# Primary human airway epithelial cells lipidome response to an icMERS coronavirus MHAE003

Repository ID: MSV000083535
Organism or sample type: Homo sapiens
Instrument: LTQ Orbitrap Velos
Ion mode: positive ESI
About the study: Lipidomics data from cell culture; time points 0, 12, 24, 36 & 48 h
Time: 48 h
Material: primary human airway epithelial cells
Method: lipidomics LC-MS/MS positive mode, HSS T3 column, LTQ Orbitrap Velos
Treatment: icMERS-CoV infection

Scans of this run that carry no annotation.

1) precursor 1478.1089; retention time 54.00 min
758.8032 100
720.7638 87
772.9207 16
734.8151 12
941.8695 7
903.8728 6
1419.4874 5
746.9047 4
759.7339 3
721.7943 2
732.9236 2
805.9258 2
1418.4406 1
719.0210 1
943.8865 1
882.9299 1

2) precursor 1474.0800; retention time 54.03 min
758.8252 100
716.8070 85
715.7701 59
759.8134 48
714.7228 48
772.8485 15
760.7913 11
729.8973 9
773.9846 9
730.9417 8
728.9114 6
942.0491 6
742.8981 6
942.8608 5
801.8934 4
1415.5131 4
1414.5330 4
732.8339 4
898.9658 4
944.0389 3
757.8099 3
844.2233 2
1416.5421 2
762.3943 1
1413.5905 1
899.9727 1
882.9227 1
717.6833 1
746.7992 1
774.8991 1
718.8952 1

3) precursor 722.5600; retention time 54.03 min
184.1442 100
185.1503 20
597.6814 20
598.6909 10
186.1343 3
284.3536 2
256.3023 2
227.2484 2
704.8204 1

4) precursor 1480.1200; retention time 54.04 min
759.8475 100
721.8180 85
758.8198 73
720.8327 73
760.8237 20
722.7998 17
773.8476 15
734.8445 12
735.8436 11
1420.5168 11
772.8439 10
942.9518 7
903.8846 5
904.9700 5
941.9263 4
774.9394 4
1421.5067 4
736.9012 3
747.9149 3
733.9509 3
844.9878 2
746.8029 2
732.8528 2
943.9781 2
723.6475 1
883.8435 1
905.9485 1

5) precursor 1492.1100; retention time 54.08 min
759.7986 100
733.7805 90
758.8120 84
732.7818 81
760.7813 24
734.7670 20
747.7695 14
773.8053 13
772.8154 12
746.8060 10
1432.3958 8
916.8871 6
942.8787 6
915.8833 5
941.9313 5
774.8111 3
748.8951 3
1433.4092 3
943.9701 2
844.9175 2
817.9635 1
918.0063 1
843.9731 1

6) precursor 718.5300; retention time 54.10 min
577.6848 100
576.7078 46
184.0983 15
575.7103 12
578.3694 4
185.0165 2
699.8723 1
700.8668 1

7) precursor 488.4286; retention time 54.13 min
443.6987 100
432.5276 89
234.2853 30
247.2941 28
453.6805 25
433.3284 20
460.6503 19
376.7006 17
236.2999 17
359.4091 17
454.5068 15
378.1463 14
175.1608 14
302.2993 13
420.0196 11
327.8672 11
408.4391 11
279.9442 9
388.4587 9
420.7742 8
149.0994 8
357.7506 8
461.5126 7
300.3726 7
444.6599 7

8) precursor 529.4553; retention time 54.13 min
511.6212 100
413.3442 14
512.5470 11
493.7343 9
487.5952 9
501.7919 8
472.5695 7
466.7768 7
137.1273 7
454.7831 6
220.2081 5
495.7596 5
397.4037 5
469.8389 5
342.8073 5
238.0119 5
361.6765 5
447.4957 5
204.2512 5
508.5428 4
203.0943 4
461.6711 4
364.6787 4
436.7333 4
418.0152 4
233.1943 4
301.3058 4
486.7429 4
456.4898 4
483.6921 3
455.8398 3
385.7351 3

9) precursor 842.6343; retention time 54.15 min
657.7665 100
824.8954 19
184.1531 16
784.7717 11
655.8258 9
656.7205 9
783.9152 7
659.7531 3
196.1866 3
605.7908 3
807.0189 3
824.0972 2
786.8984 2
825.9459 2
671.8361 2
782.7953 2
752.7469 2
729.8311 2
810.9015 2
504.7180 2
587.7977 2
785.9081 2
755.9061 2
744.8727 2
658.6105 1
601.9692 1
730.8658 1
833.8916 1
255.9528 1
575.8227 1
630.0092 1
701.8199 1
807.9525 1
516.4106 1
692.1523 1
702.6255 1

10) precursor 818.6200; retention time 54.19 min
184.1585 100
606.8517 22
633.8589 15
760.8979 13
759.9869 11
800.9015 11
605.8063 6
631.7587 5
184.9674 5
534.5691 4
800.2927 4
563.8412 3
635.7903 3
678.0629 3
787.9686 2
785.3387 2
801.8500 2
607.7805 2
632.9281 2
586.8759 2
717.3002 2
754.0106 2
733.7836 2
743.7332 2
660.4988 1
554.5945 1
213.2656 1
591.4425 1
536.0690 1
730.7537 1
648.7742 1
714.8832 1
780.9115 1
564.4895 1
644.7231 1
724.9849 1

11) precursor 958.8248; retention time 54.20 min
757.9342 100
926.9907 75
941.1448 58
756.9454 37
940.5280 29
924.0852 24
759.1476 21
601.8074 19
883.1649 19
772.7822 18
702.5867 18
942.3746 17
926.0909 17
577.7186 16
930.2507 16
923.1229 16
398.3350 14
895.4705 14
685.8612 14
668.3358 12
817.8960 12
607.9083 12
675.8710 12
847.0017 11
880.7860 11
841.9203 11
587.7680 11
913.3542 10
359.8453 10
900.9391 10
836.9757 10
762.1962 10
355.2740 9
845.9963 9
838.9313 9
802.9089 9

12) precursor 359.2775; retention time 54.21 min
135.0838 100
341.2915 37
342.3387 21
89.1085 15
135.8337 7
218.0639 7
240.3018 6
178.9059 5
317.9300 4
232.1719 3
116.9526 3
197.7665 3
245.2576 3
283.1349 3
324.3993 2

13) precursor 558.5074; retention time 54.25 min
269.3028 100
268.2996 83
539.5576 68
483.4956 60
441.4485 52
455.4614 47
469.4808 46
497.5116 45
511.5266 39
427.4345 37
442.4524 36
271.2868 35
512.5278 30
540.5629 29
498.5134 29
456.4674 28
272.2900 27
525.5466 26
470.4859 23
297.3349 22
484.4995 22
284.2954 21
428.4347 20
163.1111 19
106.9097 19
440.4380 18
270.3068 18
395.4366 18
479.5352 17
296.3279 17
256.2631 16
381.4298 15
437.4925 14
423.4766 13
484.7556 12
397.4211 12

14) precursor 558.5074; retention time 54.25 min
539.7685 100
540.7662 42
497.6884 17
441.6773 15
483.7545 13
511.8329 13
427.6575 13
469.7060 11
541.6706 11
437.7357 7
479.7425 7
495.7713 7
395.6839 6
502.6848 5
471.6696 5
484.7422 5
440.6555 5
498.6563 5
470.7499 4
456.7046 4
426.7177 4
512.7593 4
423.6988 4
451.8276 4
424.6740 4
442.7620 3
428.7137 3
467.8213 3
468.7835 3
453.7438 3
481.8103 3
413.6722 3
465.7764 3
454.7417 3
482.6783 3
496.6837 3

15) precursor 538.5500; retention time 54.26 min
521.5746 100
520.7224 53
505.2932 10
184.1407 4
519.7772 4
283.1921 3
282.3047 3
503.7517 3

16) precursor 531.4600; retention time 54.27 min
513.6798 100
345.3352 29
413.6992 12
473.6934 11
512.7737 9
191.2202 8
471.6695 8
447.4129 7
474.9918 6
365.2952 5
495.7666 5
260.3164 5
163.0908 4
419.4384 4
486.7603 3
461.5117 3
485.7136 3
415.7308 3
433.7390 3
503.6798 3
407.6543 3
346.1526 2

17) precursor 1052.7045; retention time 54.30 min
269.2469 100
309.2780 88
281.2482 12
297.2791 11
1035.1266 9
263.2546 8
743.6121 7
337.1007 7
219.1404 7
749.5840 7
320.1204 7
739.9417 7
653.6010 7
426.9014 7
279.7478 6
190.9866 6
426.9452 6
232.2107 6
105.1389 6
110.9459 6

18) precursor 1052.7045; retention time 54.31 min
1034.9806 100
548.7089 44
872.9928 13
891.0477 7
566.6208 5
1035.8960 5
710.8599 4
728.9128 3
894.9753 3
910.9650 2
455.4688 1
890.1335 1
467.4467 1
1020.9485 1
641.1157 1
540.8732 1
518.7721 1

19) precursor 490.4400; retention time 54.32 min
472.6587 100
471.6909 17
460.7115 13
384.4545 11
455.4834 7
435.5300 7
433.7449 7
222.2646 5
362.3573 5
264.2946 5
389.4248 5
482.0778 5
205.2561 4
418.5095 4
444.4416 4
239.2780 4
475.2145 4
448.7311 4
152.1551 4
388.4036 4
308.3629 4
375.3066 4
462.7904 3
373.3431 3
395.0083 3

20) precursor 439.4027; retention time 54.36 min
365.6674 100
410.6671 68
411.7095 49
409.4989 29
395.6580 29
394.7660 20
381.6516 20
391.7184 18
341.4156 12
389.6643 9
293.7726 8
423.1801 8

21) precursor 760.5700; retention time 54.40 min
184.1914 100
185.1575 28
186.0673 11

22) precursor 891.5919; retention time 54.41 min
760.7715 100
631.8406 58
759.8026 32
758.7681 12
873.8840 11
607.3956 7
549.6670 5
583.4301 4
873.1488 3
475.5746 3
804.2943 3
577.6491 2
604.7541 2
746.9258 2
874.9189 2
806.8860 2
832.6023 2
625.4794 2
762.7017 2
442.4527 2
552.7091 2
707.8705 2
708.5405 2
856.8461 1
751.0121 1
761.6174 1
779.9915 1
833.3334 1
819.8140 1
551.6420 1
280.1339 1
790.7246 1
614.9661 1
748.7607 1
632.8342 1

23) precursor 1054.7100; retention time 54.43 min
1036.9700 100
874.9766 16
893.1602 13
550.6732 13
548.7344 11
942.1556 11
891.9192 9
1022.8987 8
943.0334 8
870.0239 6
549.6197 6
568.4833 6
995.9207 5
392.3972 5
839.0110 4
479.5313 4
884.8865 4
956.1755 4
1037.8707 4
784.1843 4
769.9021 4
589.8027 4
663.8708 4
960.9927 4
424.4533 4
338.3699 3
712.8176 3
771.9294 3
640.6641 3
531.8118 3
964.8986 3
603.8822 3
951.3188 3
493.3883 3
947.9451 3
998.9117 3

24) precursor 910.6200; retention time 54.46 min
724.8358 100
716.7743 29
852.9287 11
893.0765 11
583.7818 8
605.8596 6
725.9636 6
740.8959 4
541.8230 4
647.5355 4
575.8467 4
797.9663 4
365.3841 4
435.4660 3
561.7649 3
879.0841 3
820.8049 3
586.8779 3
587.8341 3
877.0178 3
799.0232 3
408.7673 3
883.3193 3
377.4255 3
627.2726 3
722.8202 3
769.9155 3
755.8809 3
785.9359 3
562.6613 2
558.9073 2
612.8058 2
585.0049 2
865.8822 2
670.6386 2
853.6580 2

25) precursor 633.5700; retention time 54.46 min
559.8076 100
558.8470 77
577.7855 72
615.9498 48
576.9267 27
160.9928 18
189.1388 17
615.2307 14
176.1687 13
147.1117 12
540.8838 12
575.8072 12
557.9567 11

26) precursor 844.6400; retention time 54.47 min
659.8556 100
759.8453 78
826.9349 75
786.8820 55
184.2254 47
784.8732 36
632.8759 22
185.1432 16
632.0806 14
813.0527 12
757.6641 12
185.9950 11
658.8508 11
612.8018 10
630.8811 9
649.6812 9
826.1714 8
657.8523 7
246.2732 7
770.6841 7
788.4929 7
705.7616 7
520.7379 7
808.9082 6
627.0743 6
828.1586 6
506.5802 6
625.7485 6
731.9138 6
603.6671 6
723.9651 6
425.4977 5
582.9090 5
558.7219 5
504.5854 5
828.9293 5

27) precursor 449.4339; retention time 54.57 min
281.3124 100
323.3723 98
365.4213 97
267.2857 88
295.3242 84
253.2786 72
379.4395 66
393.4835 61
239.2473 61
225.2094 60
197.1697 37
183.2323 27
179.1886 27
235.2841 27
249.2787 26
165.1843 26
169.1399 25
193.2304 24
123.1527 23
263.3246 23
221.2559 23
151.1590 21
305.3788 21
137.1299 19
277.3114 16
109.1481 14
155.1198 13
127.0866 10
111.1523 10
432.4704 9
113.1417 9
95.1233 7
99.1207 6
295.9520 5
153.1991 5
203.2607 5

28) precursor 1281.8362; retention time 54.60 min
784.8895 100
1264.4895 86
1120.2542 61
786.9796 52
309.3561 46
813.9364 33
878.8446 31
667.1794 31
758.8806 27
524.9704 24
990.1448 22
1107.7268 19
677.5477 17
425.2238 16
989.0226 11
907.9718 9
1065.3508 8
330.8005 7
1087.1323 7
1007.5074 6
384.3859 6
859.8431 5
371.3086 5

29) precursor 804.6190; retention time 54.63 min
184.1449 100
619.7375 37
786.9010 32
745.8102 31
605.8212 11
746.8074 8
664.0880 8
621.7816 7
745.0309 4
504.6741 4
540.6901 4
246.2884 4
772.8809 3
620.5020 3
617.8681 3
618.9078 3
787.8019 3
642.9743 3
768.9133 3
549.7860 2
748.8916 2
591.7017 2
664.7692 2
740.9797 2
786.0537 2
247.2301 2
672.9048 2
649.6632 2
760.9155 2
522.6262 2
747.4377 2
670.7855 2
602.8610 1
466.5224 1
612.7728 1
665.7708 1

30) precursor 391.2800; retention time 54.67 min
149.1099 100
279.2159 97
167.1221 24
261.0718 19
306.2876 9
279.8314 7
163.2017 4
137.1400 4
205.2423 4
139.1200 4
109.1492 3
251.2404 3
374.3917 2
135.1136 2
223.2393 2
165.2084 2
331.3837 2
205.9084 1

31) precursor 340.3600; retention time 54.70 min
340.3563 100
322.3472 1
95.0855 1
97.1011 1
109.1010 1
101.0598 1
135.1169 1

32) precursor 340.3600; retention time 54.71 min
304.3551 100
280.3074 62
284.2577 61
281.1984 52
163.2120 33
325.1502 30
150.1761 28
279.3010 25
294.3645 25
109.1365 21
156.1686 20
282.3445 19
276.3027 19
181.2354 17
246.2634 13

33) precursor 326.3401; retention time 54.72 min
326.3411 100
298.3101 1
233.0360 1

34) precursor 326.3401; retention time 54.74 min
308.3684 100
310.9494 6
251.2962 5
137.0673 4
318.3410 4
133.0113 4
232.1862 4
102.1366 3
192.0159 3
99.1178 3
168.1988 3
190.2461 3
81.1137 3

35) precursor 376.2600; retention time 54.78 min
359.4126 100
293.0905 92
123.1497 65
341.1790 60
357.8504 42
305.8086 38
334.3493 35
320.6638 26
318.2935 23
330.3664 22
325.3518 19
355.6572 18
124.0357 18
236.1757 16
367.8770 16
254.3120 14
360.2610 14
171.8301 13
265.7268 12
317.3471 12

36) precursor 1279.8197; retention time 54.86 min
989.1155 100
784.8813 37
1168.6481 23
988.2631 22
1262.3081 19
1244.2704 15
1245.1084 15
774.8080 14
1142.1572 13
755.7042 12
411.3219 12
606.6343 12
938.3237 12
1056.3229 11
1028.1488 11
842.6785 9
615.3289 8
826.8436 8
1111.0802 8
1151.6610 7
717.0637 7
1110.2726 6
496.7446 6
584.4684 6
872.7435 6
567.3752 5
869.0204 5
309.8159 5
454.4745 5
759.8453 4
330.2239 4
1167.1694 4
973.9939 3
866.1355 3
1164.4377 3
501.6923 3

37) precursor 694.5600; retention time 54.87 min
184.0729 100
185.0766 26
186.0773 12
124.9995 2
104.1071 1

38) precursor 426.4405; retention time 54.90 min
408.6679 100
382.9054 38
338.8294 29
356.7104 26
384.7681 17
198.1724 16
156.9541 15
128.1651 14
324.3503 13
398.6878 13
353.1740 12
339.7603 12
260.1248 8
410.2020 8
257.2650 7
392.0235 7
396.6967 6
233.0272 6
216.9621 5
225.2834 5
222.8431 5
209.0791 4
348.9268 4

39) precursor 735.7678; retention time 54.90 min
184.0729 100
368.3878 51
369.3910 48
185.0763 17
186.0780 10
638.3182 3
605.5190 3
319.0494 3
722.7364 3
136.8944 3
553.5530 3
342.1614 3
696.5697 3
389.6715 3
107.0353 3
407.8807 3
666.8254 3
285.8250 2
298.8285 2
659.6808 2
298.6961 2
186.8097 2

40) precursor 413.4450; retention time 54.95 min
370.3955 100
301.3487 41
342.7787 35
384.6549 33
297.7534 25
396.4879 23
267.9894 21
335.3231 18
354.6504 18
328.7844 17
381.6942 16
393.7283 16
339.3527 12
143.1887 10
